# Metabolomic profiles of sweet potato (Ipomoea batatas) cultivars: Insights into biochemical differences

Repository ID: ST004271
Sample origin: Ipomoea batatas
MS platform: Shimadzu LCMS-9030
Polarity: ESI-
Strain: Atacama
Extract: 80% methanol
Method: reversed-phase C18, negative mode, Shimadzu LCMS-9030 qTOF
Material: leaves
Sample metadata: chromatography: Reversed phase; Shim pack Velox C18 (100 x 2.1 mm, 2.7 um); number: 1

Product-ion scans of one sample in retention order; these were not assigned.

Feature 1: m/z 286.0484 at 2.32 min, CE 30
mzs = [119.0517,120.0527,121.9990]
intensities = [402,1000,342]

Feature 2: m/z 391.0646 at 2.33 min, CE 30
mzs = [135.0484]
intensities = [1000]

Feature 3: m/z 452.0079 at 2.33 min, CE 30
mzs = [242.9574,275.9735]
intensities = [713,1000]

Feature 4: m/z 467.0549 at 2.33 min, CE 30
mzs = [207.0522]
intensities = [1000]

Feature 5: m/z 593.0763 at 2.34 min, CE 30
mzs = [142.9769,307.0275]
intensities = [386,1000]

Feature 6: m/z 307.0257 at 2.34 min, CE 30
mzs = [102.9846,119.0490,142.9788]
intensities = [117,1000,255]

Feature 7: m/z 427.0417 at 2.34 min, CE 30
mzs = [201.0187,391.0674]
intensities = [380,1000]

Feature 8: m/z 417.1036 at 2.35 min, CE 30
mzs = [152.0112]
intensities = [1000]

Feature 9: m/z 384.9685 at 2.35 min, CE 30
mzs = [356.2774]
intensities = [1000]

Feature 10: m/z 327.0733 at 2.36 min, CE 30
mzs = [135.0459]
intensities = [1000]

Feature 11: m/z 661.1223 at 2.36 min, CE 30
mzs = [307.0239,375.0698]
intensities = [1000,545]

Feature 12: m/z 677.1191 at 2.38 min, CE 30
mzs = [307.0244,391.0654]
intensities = [530,1000]

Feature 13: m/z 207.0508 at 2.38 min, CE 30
mzs = [207.0518]
intensities = [1000]

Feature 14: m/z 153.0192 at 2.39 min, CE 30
mzs = [139.2034]
intensities = [1000]

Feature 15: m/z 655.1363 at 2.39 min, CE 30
mzs = [120.9953,207.0512]
intensities = [898,1000]

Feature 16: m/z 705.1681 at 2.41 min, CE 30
mzs = [513.1016,705.1711]
intensities = [1000,256]

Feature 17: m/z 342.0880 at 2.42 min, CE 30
mzs = [134.0448]
intensities = [1000]

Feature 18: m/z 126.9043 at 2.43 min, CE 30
mzs = [126.9049]
intensities = [1000]

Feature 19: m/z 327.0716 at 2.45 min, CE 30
mzs = [135.0457]
intensities = [1000]

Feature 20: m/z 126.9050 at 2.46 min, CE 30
mzs = [126.9053]
intensities = [1000]

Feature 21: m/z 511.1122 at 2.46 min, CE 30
mzs = [299.0234]
intensities = [1000]

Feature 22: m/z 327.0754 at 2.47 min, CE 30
mzs = [115.4943,135.0442,165.0398]
intensities = [332,471,1000]

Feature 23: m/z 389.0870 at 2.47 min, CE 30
mzs = [109.0288]
intensities = [1000]

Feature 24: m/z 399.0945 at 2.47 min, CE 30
mzs = [129.6824]
intensities = [1000]

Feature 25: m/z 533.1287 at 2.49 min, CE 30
mzs = [191.0546]
intensities = [1000]

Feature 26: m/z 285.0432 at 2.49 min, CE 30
mzs = [108.0198,119.0494,120.9961]
intensities = [243,1000,836]

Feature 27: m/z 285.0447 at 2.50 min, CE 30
mzs = [119.0501,153.0210]
intensities = [1000,236]

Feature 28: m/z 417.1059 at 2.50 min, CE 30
mzs = [152.0120,417.1071]
intensities = [1000,301]

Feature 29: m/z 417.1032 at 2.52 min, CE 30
mzs = [152.0120,417.1044]
intensities = [1000,456]

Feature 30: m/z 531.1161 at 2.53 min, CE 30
mzs = [485.3770]
intensities = [1000]

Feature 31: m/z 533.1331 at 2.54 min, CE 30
mzs = [191.0554]
intensities = [1000]

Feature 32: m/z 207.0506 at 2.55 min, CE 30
mzs = [129.0177]
intensities = [1000]

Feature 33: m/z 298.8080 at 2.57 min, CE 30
mzs = [126.9037]
intensities = [1000]

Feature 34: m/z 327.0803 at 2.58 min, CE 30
mzs = [109.0295]
intensities = [1000]

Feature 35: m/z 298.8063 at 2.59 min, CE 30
mzs = [126.9044]
intensities = [1000]

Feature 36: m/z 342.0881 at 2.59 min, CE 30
mzs = [134.0468]
intensities = [1000]

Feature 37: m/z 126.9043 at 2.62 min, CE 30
mzs = [126.9050]
intensities = [1000]

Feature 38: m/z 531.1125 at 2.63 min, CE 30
mzs = [191.0541]
intensities = [1000]

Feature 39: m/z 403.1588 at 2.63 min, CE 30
mzs = [149.0931]
intensities = [1000]

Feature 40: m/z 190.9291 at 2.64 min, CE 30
mzs = [102.6951]
intensities = [1000]
